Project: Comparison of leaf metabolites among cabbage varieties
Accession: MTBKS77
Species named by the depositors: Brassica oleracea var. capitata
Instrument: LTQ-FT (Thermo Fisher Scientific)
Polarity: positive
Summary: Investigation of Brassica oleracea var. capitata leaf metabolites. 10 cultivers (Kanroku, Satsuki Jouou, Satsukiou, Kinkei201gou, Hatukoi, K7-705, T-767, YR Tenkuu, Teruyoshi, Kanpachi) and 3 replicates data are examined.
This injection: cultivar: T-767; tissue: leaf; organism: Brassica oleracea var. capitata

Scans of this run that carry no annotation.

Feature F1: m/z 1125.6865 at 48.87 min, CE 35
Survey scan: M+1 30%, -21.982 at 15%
> 20 % | 1107.6416 1106.6631 1067.6296 1066.5913
≤ 20 % | 1097.6934 1096.6593 1068.6357 1062.7197 1039.6606 1038.6411 996.6309 995.6189 900.6777 899.5479 865.4810 864.5977

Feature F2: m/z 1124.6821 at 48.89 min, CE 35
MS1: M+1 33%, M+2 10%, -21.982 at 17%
> 20 % | 1106.6089 1066.6035 1065.6484
≤ 20 % | 1105.6428 1096.7229 1095.6343 1067.6630 1062.7410 1061.7290 1038.7129 1037.6238 995.6335 994.4995 949.6433 948.8782 898.5865 864.4652 863.3938

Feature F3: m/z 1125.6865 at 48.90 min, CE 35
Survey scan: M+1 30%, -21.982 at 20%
> 20 % | 1107.6772 1106.6506 1067.6176 1066.7163
≤ 20 % | 1097.6931 1096.7454 1066.0603 1063.6285 1062.6134 1039.6854 1038.7864 996.6108 995.6428 900.5852 899.5955 882.6233 865.5199 864.5974

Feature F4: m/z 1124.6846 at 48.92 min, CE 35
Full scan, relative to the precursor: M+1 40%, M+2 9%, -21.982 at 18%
> 20 % | 1106.6205 1066.6339 1065.6019
≤ 20 % | 1105.6218 1096.6965 1095.5472 1067.6033 1062.7236 1061.7395 1038.6350 1037.6643 995.6439 994.5604 949.6019 899.5364 898.6119 864.4751 863.4996

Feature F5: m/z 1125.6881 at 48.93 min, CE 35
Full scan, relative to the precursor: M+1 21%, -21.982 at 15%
> 20 % | 1107.6616 1067.6223 1066.6628
≤ 20 % | 1106.6090 1097.7184 1096.6326 1068.6040 1065.9503 1063.7415 1039.6687 1038.5872 996.6268 995.6072 994.9233 950.6049 899.6415 865.5308 864.4556

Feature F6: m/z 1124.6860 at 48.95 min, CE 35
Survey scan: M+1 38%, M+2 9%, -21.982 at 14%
> 20 % | 1106.6677 1066.6340 1065.6870
≤ 20 % | 1105.6714 1096.6641 1095.6296 1067.7805 1062.7317 1038.6819 1037.6530 995.6251 994.5687 949.5557 948.6604 899.5406 898.6139 864.4396 863.4277

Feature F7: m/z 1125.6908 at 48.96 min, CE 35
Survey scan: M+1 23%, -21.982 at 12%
> 20 % | 1107.6255 1106.6427 1067.6338 1066.6829
≤ 20 % | 1097.6663 1096.6366 1065.9413 1063.6782 1062.6443 1039.6234 1038.5474 996.6473 995.6150 994.4570 900.5704 899.5386 865.6598 864.5409

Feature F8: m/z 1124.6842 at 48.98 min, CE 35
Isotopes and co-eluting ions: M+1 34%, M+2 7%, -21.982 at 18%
> 20 % | 1106.6160 1105.6633 1066.6147 1065.6611
≤ 20 % | 1096.6254 1095.5979 1067.5388 1062.7325 1038.5933 1037.6443 995.6171 994.5535 949.5664 899.5004 898.5774 881.5532 864.5321 863.6045

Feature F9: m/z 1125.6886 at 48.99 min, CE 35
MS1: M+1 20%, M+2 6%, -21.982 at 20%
> 20 % | 1107.6677 1067.6260 1066.5667
≤ 20 % | 1106.6069 1097.6713 1096.5520 1068.5828 1063.7416 1039.6979 1038.7146 996.6589 995.5717 949.7061 899.5327 865.5221 864.5354

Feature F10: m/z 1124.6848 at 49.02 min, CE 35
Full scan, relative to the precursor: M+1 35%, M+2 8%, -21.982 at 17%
> 20 % | 1106.6117 1066.6042 1065.6658
≤ 20 % | 1105.6208 1096.7405 1095.6702 1067.7241 1062.7072 1038.6769 1037.6279 995.6826 994.6055 899.6799 898.5238 864.5967 863.5190

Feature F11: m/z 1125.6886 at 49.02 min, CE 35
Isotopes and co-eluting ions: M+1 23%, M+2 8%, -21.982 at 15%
> 20 % | 1107.6544 1106.6638 1067.6841 1066.7426
≤ 20 % | 1097.7039 1096.5857 1065.9390 1063.6776 1062.7573 1039.6465 1038.5461 996.5856 995.6243 994.8198 900.7532 899.5022 864.5588

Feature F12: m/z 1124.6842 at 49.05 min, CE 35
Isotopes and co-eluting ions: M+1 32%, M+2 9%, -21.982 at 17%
> 20 % | 1106.6316 1066.6652 1065.6606
≤ 20 % | 1105.6661 1096.6947 1095.5990 1067.5239 1062.7943 1038.7587 1037.7050 995.5629 994.5652 899.6240 898.5199 864.6376 863.4043

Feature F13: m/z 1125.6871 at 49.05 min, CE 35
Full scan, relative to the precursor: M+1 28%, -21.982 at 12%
> 20 % | 1107.6396 1106.5680 1067.6017 1066.6345
≤ 20 % | 1097.6433 1096.6294 1068.6326 1065.8162 1063.6956 1039.7120 1038.7306 996.6130 995.6194 994.9216 900.5612 882.5394 865.6031 864.6857

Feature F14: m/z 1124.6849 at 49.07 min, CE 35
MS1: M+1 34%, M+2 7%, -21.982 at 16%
> 20 % | 1106.6599 1105.6604 1066.6426 1065.6567
≤ 20 % | 1096.7228 1095.6340 1067.5916 1062.6096 1061.6379 1038.7334 1037.7107 995.5861 994.5754 949.7211 948.5948 898.6147 864.5726 863.4218

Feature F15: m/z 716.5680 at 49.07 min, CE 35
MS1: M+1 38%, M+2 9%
> 20 % | 554.3878
≤ 20 % | 698.7878 698.0625 567.3353 536.5785 520.2775 519.2741 438.4306 437.3513 355.1934 351.2897 265.2295

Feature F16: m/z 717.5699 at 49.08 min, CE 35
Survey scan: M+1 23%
> 20 % | 699.3076 555.3411 554.2634 537.5711 457.3434 428.9671 381.1806
≤ 20 % | 702.0174 677.7454 619.3169 536.5395 521.2174 446.1566 445.3922 371.2685 297.1656 281.0701 267.1021

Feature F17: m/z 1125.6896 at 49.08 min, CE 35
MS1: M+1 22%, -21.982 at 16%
> 20 % | 1107.6943 1106.6255 1067.6733 1066.7896
≤ 20 % | 1097.6709 1096.6648 1068.6643 1066.0482 1063.7521 1039.6760 1038.6403 996.5964 995.6725 994.7460 900.6497 899.5380 865.5439 864.4313

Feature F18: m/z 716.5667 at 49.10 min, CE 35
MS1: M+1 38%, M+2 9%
> 20 % | 554.3758
≤ 20 % | 698.5913 536.4388 429.0031

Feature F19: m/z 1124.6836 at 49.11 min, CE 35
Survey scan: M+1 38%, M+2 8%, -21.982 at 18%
> 20 % | 1106.5940 1066.6084 1065.6127
≤ 20 % | 1105.6350 1096.6543 1095.7009 1067.5945 1062.7556 1038.6320 1037.7527 995.6515 994.6943 899.5443 898.4725 864.6002 863.4376

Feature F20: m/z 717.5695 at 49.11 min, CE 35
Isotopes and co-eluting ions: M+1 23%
> 20 % | 555.3515 445.0689 430.1251 355.3047 341.2261
≤ 20 % | 699.4643 605.3966 576.3337 570.2183 561.6758 554.4786 445.9053 439.2099 372.0457 351.1491 297.1563 267.8463 267.1661

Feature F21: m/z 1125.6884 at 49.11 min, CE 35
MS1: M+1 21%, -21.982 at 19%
> 20 % | 1107.6697 1067.6859 1066.8105
≤ 20 % | 1106.6119 1097.6733 1096.5724 1068.6821 1066.0627 1063.7705 1062.7330 1039.6322 1038.6062 996.6342 995.5021 900.6584 899.6288 865.6017 864.5865

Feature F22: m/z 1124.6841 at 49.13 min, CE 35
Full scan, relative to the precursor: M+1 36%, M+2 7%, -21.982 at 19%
> 20 % | 1106.6118 1105.6698 1066.6316 1065.6688
≤ 20 % | 1096.6997 1095.6643 1067.6836 1061.6190 1038.6980 1037.6398 995.6700 994.5765 948.5675 899.5626 898.5205 881.6283 864.6069 863.6576

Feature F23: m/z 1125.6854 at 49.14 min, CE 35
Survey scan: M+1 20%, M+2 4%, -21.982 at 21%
> 20 % | 1107.7047 1067.6453 1066.7377
≤ 20 % | 1106.6592 1097.6743 1096.7278 1068.6688 1066.0302 1063.6637 1039.6969 1038.6394 996.5989 995.6384 994.5491 950.6949 899.6174 865.4613 864.5234

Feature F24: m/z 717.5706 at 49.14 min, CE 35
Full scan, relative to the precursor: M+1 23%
> 20 % | 588.9100 555.4814 554.4927 549.8377 503.3743 491.5396 430.2645 421.4615 372.1373
≤ 20 % | 674.5125 605.5213 574.4756 547.4666 507.7753 444.7518 297.2963 280.9892 268.2072

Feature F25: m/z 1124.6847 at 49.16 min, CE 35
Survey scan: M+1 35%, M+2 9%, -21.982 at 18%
> 20 % | 1106.6357 1066.6046 1065.5707
≤ 20 % | 1105.6448 1096.7686 1095.5986 1067.6510 1062.6819 1038.6406 1037.5858 995.6049 994.6101 949.5535 899.5460 864.5258 863.3646

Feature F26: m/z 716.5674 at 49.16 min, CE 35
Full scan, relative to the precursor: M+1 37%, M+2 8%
> 20 % | 554.4230
≤ 20 % | 699.5942 698.5942 536.4360 428.9048

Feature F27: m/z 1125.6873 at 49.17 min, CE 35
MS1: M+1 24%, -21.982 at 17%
> 20 % | 1107.6179 1067.6014 1066.5649
≤ 20 % | 1106.6047 1097.6727 1096.5771 1063.7026 1062.6416 1039.6942 1038.6250 996.6470 995.6484 994.8018 950.6876 949.6217 900.6359 899.4780 864.6158

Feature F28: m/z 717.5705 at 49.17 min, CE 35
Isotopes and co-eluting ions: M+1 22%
> 20 % | 699.0007 629.3497 607.5172 576.1340 555.5600 554.9123 510.2810 430.0206 429.2369 421.4194 371.8430 355.8395 298.0190 281.7411 275.2540
≤ 20 % | 700.1277 537.6612 370.8703

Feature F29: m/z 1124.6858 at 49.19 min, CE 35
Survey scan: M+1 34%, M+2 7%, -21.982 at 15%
> 20 % | 1106.6108 1066.6422 1065.7754
≤ 20 % | 1105.7561 1096.6780 1095.8398 1067.6775 1062.6888 1038.5962 995.6285 994.4962 899.6069 864.5045 863.4764

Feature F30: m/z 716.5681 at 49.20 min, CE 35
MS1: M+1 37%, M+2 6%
> 20 % | 554.3748
≤ 20 % | 702.3787 698.7547 685.5740 684.3099 682.5438 666.8332 618.4843 599.3791 536.5576 492.3132 460.3092 438.1477 429.3630 370.9261 358.3821 355.0468 334.3859
